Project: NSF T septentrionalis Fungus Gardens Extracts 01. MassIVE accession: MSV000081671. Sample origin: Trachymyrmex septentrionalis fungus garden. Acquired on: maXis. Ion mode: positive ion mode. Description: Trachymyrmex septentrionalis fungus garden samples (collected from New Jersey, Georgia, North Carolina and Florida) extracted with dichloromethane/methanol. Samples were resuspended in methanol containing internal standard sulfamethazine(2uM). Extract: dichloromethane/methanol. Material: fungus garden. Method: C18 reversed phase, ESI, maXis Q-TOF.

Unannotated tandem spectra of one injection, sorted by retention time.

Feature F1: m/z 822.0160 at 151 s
251.1281=24%
301.0773=21%
309.9787=17%
414.9640=19%
473.0887=15%
526.5302=21%
528.1164=18%
530.8856=19%
580.0246=14%
584.0236=17%
601.5437=19%
660.9278=17%
665.2962=22%
670.8719=17%
693.2039=18%
701.8299=21%
819.6281=18%
822.0116=100%

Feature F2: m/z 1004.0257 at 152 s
281.0822=20%
398.1036=13%
493.1190=21%
509.1982=23%
562.9262=18%
565.5113=20%
650.9945=20%
659.2377=18%
661.0523=14%
714.9218=16%
781.0348=15%
821.0695=13%
839.1255=16%
856.8033=18%
858.2227=28%
907.7688=13%
943.9837=100%
961.4537=21%

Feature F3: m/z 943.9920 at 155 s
352.0337=8%
371.0101=9%
371.2293=8%
451.4942=11%
480.4796=11%
480.5078=7%
483.0781=14%
489.4716=8%
504.0876=9%
607.6265=12%
617.9504=8%
673.5650=8%
700.9371=10%
727.5278=7%
760.1357=9%
783.2102=8%
902.0238=9%
943.9962=100%

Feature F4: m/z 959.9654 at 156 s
301.0732=41%
311.1429=16%
317.0990=20%
466.0761=16%
489.9422=26%
558.1730=19%
563.0178=15%
567.1572=15%
664.5268=18%
682.2169=14%
689.2684=14%
721.7559=14%
727.0776=16%
744.7025=16%
765.0408=16%
902.0007=14%
933.2246=15%
957.9939=100%

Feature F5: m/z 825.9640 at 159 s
332.8629=7%
417.9662=8%
423.9561=6%
451.2141=6%
477.4374=10%
491.2394=9%
548.9109=6%
567.1854=7%
602.2955=7%
649.1495=6%
656.0384=10%
667.5693=11%
670.6105=8%
690.8106=7%
694.3865=8%
702.3489=7%
822.0133=24%
825.9741=100%

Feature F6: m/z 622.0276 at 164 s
180.1008=7%
194.1121=9%
300.1559=8%
334.0583=13%
353.0160=9%
395.4819=10%
400.8830=8%
444.0436=8%
452.0898=9%
489.4825=10%
505.7061=9%
522.8918=8%
536.6790=8%
540.0109=23%
541.0201=8%
561.2381=9%
578.0057=8%
622.0251=100%

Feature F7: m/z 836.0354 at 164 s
344.0053=23%
366.1012=16%
413.1150=16%
472.6503=22%
478.2149=18%
484.8927=17%
529.2023=15%
539.1204=20%
557.5268=27%
566.5423=18%
595.0189=21%
618.0020=23%
637.5367=15%
732.7006=18%
782.6440=16%
808.0035=100%
826.1843=18%
836.0291=51%

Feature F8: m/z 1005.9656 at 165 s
272.0599=22%
492.5709=25%
546.4207=20%
553.0784=20%
569.9589=20%
603.1990=18%
609.7191=17%
706.6838=25%
729.0138=28%
812.1948=15%
813.2137=16%
922.0057=21%
923.0160=17%
932.3186=17%
943.9937=39%
944.9918=26%
945.9802=22%
1005.9651=100%

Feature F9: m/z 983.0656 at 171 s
355.1560=11%
370.1456=12%
434.9844=12%
481.1361=12%
498.1897=14%
539.2590=11%
541.2429=12%
576.6344=11%
611.2001=11%
626.2400=12%
645.2216=16%
648.0257=11%
654.6122=14%
669.0728=11%
694.7104=15%
734.7244=11%
922.0099=100%
923.0247=24%

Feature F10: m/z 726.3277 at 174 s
229.1524=100%
240.0995=22%
241.0754=30%
243.0563=17%
258.1106=21%
302.1106=21%
351.1463=18%
370.1249=39%
383.1597=17%
387.1679=28%
482.5796=16%
506.8516=21%
567.4002=19%
577.2288=18%
587.6720=20%
589.2218=23%
607.1625=17%
687.3439=19%

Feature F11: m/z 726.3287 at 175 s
209.0954=11%
229.1534=100%
230.1622=17%
238.1118=10%
241.0791=15%
320.0673=11%
339.2072=11%
340.2160=15%
367.0779=11%
427.2329=10%
428.2423=12%
463.1667=11%
499.0747=10%
499.2449=10%
535.6681=11%
590.2886=11%
590.5834=16%
665.1989=13%

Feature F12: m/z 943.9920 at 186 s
362.2028=12%
388.1217=13%
427.1530=14%
433.4918=15%
446.5002=17%
480.9980=13%
625.9579=13%
641.1931=17%
656.0341=13%
657.0521=12%
696.3471=14%
713.8617=13%
740.6096=13%
761.3094=18%
776.0709=14%
781.1620=14%
825.2332=12%
943.9952=100%

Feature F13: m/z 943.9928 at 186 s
215.1459=24%
281.0651=20%
386.9762=20%
392.0931=20%
424.4736=23%
434.0763=19%
461.1087=27%
480.4849=19%
589.9943=21%
593.1728=22%
662.7016=21%
700.1710=24%
708.5203=21%
739.8240=17%
783.3266=19%
825.3262=30%
941.3889=19%
944.0014=100%

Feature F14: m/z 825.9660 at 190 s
225.1049=11%
358.8908=12%
406.9389=9%
458.1873=9%
504.6148=9%
508.6878=10%
541.9640=9%
569.6727=10%
584.6624=10%
601.6194=13%
602.2382=11%
624.2895=9%
633.2372=11%
683.2154=10%
714.3180=12%
747.3193=13%
804.3285=12%
825.9654=100%

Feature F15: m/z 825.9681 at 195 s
257.1302=16%
319.0840=16%
380.9299=15%
469.0632=13%
498.9648=14%
514.2298=16%
567.0067=13%
630.4254=14%
646.5754=18%
663.5851=16%
691.8879=15%
715.4007=13%
720.2616=13%
723.8928=16%
786.2451=14%
796.2593=15%
798.3896=23%
825.9607=100%

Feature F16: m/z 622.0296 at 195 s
217.1571=16%
227.1814=14%
325.0573=15%
337.1905=18%
372.0205=14%
434.1359=17%
440.2054=15%
454.1465=14%
462.7466=17%
488.0411=16%
490.6985=16%
541.9584=13%
576.2338=17%
581.7116=14%
591.1995=13%
601.2178=14%
613.3403=13%
622.0287=100%

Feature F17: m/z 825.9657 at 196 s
272.1728=16%
307.1131=16%
327.9337=16%
375.8456=15%
445.2563=13%
479.1957=13%
582.2847=14%
619.9799=13%
647.1556=15%
649.2851=17%
695.9437=15%
745.8613=13%
770.2755=14%
775.8506=14%
787.0251=19%
803.9523=13%
822.0280=13%
825.9636=100%

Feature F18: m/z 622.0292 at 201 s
229.0948=12%
258.1146=15%
366.1507=14%
369.0984=13%
371.9967=13%
379.1322=15%
389.1525=14%
413.2291=16%
418.8077=12%
450.6524=12%
459.3342=16%
503.5734=16%
540.0062=50%
547.6941=16%
559.0224=15%
564.2526=14%
571.0670=12%
622.0306=100%

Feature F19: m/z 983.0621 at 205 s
476.6891=16%
490.1304=20%
518.6311=32%
531.4512=23%
623.1247=16%
642.2780=19%
660.0139=15%
666.1191=20%
694.6801=19%
720.6412=18%
735.1271=18%
738.8570=19%
845.9685=19%
885.3873=21%
916.0269=17%
922.0143=100%
939.4203=20%
959.1213=24%

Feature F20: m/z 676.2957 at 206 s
236.1166=17%
247.1160=17%
311.9693=17%
322.1451=17%
341.1062=100%
342.1167=36%
395.1380=16%
408.1885=44%
426.1991=88%
427.1902=24%
454.1960=43%
476.1830=20%
513.2772=19%
530.7701=19%
602.2805=24%
604.7610=20%
605.1638=17%
655.1302=19%

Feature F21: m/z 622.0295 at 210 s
188.0827=10%
259.1442=9%
322.1452=8%
323.1031=7%
327.2088=8%
329.0500=9%
356.0709=8%
371.9930=11%
390.7486=8%
392.1080=8%
427.2037=8%
456.9255=7%
477.9927=8%
487.1670=9%
535.2172=8%
558.0209=9%
578.9894=9%
622.0277=100%

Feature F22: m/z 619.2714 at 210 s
195.1506=44%
283.1403=50%
311.9406=44%
333.0425=41%
333.9616=40%
337.1010=54%
341.1095=100%
342.1050=55%
351.1891=43%
397.2404=38%
426.2146=48%
426.9542=49%
427.1654=46%
427.2379=38%
427.6662=38%
498.4806=45%
540.0206=64%
617.2209=55%

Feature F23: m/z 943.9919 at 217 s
187.1444=15%
201.0919=12%
216.0952=13%
298.9876=14%
363.0719=16%
381.0623=12%
398.0551=13%
406.9126=14%
433.4777=25%
472.8257=12%
569.2894=14%
683.0449=12%
695.6010=12%
701.8510=16%
849.5863=13%
902.0096=19%
911.0059=12%
943.9862=100%

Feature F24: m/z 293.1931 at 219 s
175.1133=20%
184.0760=20%
184.1187=24%
185.0965=23%
190.1262=16%
193.1140=19%
194.0897=25%
202.1185=17%
212.0970=66%
212.1318=20%
213.0978=16%
230.1053=64%
236.8662=19%
248.1191=55%
249.1341=24%
257.1157=100%
258.1180=16%
259.1206=16%

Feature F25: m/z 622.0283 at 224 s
204.0977=21%
226.1162=14%
344.6773=14%
386.0307=11%
386.9624=12%
388.8760=11%
410.1883=10%
430.8662=14%
450.0054=10%
470.2101=13%
483.1064=12%
486.9918=10%
533.9839=10%
540.0084=20%
558.0128=13%
558.7349=20%
565.9761=11%
622.0231=100%

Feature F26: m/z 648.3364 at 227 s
181.0756=18%
284.0881=14%
311.1125=15%
316.1619=15%
332.8674=15%
336.1151=17%
344.2045=15%
349.0962=15%
355.1563=21%
361.0143=18%
399.1169=15%
504.0926=16%
546.3322=20%
600.6860=19%
604.3420=100%
605.3486=59%
606.3517=17%
608.1997=15%

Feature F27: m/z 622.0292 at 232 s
186.0982=9%
260.1683=9%
262.1122=8%
267.1545=9%
279.9594=11%
300.1040=11%
315.0396=10%
354.1866=9%
431.4251=14%
439.2556=9%
466.9476=10%
475.9966=22%
488.1161=9%
498.2585=11%
540.0013=48%
551.8900=9%
558.0021=10%
622.0272=100%

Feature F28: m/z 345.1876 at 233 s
177.0886=100%
178.0906=11%
189.0959=16%
207.1019=27%
252.1413=14%
253.1400=15%
284.2880=8%
318.1050=11%
323.2206=12%
329.0709=13%
329.1837=5%
337.6503=5%
345.1825=9%

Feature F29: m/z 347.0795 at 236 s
175.0079=41%
177.0836=8%
180.1080=10%
184.0314=5%
193.0177=30%
195.1206=13%
211.0242=100%
220.2214=12%
229.0338=66%
230.9468=8%
231.0382=11%
234.9686=8%
236.1018=9%
236.1413=7%
247.0503=7%
255.0912=6%
315.0918=9%
329.1764=5%

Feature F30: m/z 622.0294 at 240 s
167.1511=13%
196.0782=17%
206.9751=19%
208.1002=14%
213.1218=19%
251.1019=12%
265.1101=13%
274.9323=13%
314.2169=13%
320.1164=14%
450.9851=14%
487.0237=13%
503.4496=21%
514.2156=18%
540.0011=13%
558.0209=21%
580.1799=17%
622.0257=100%
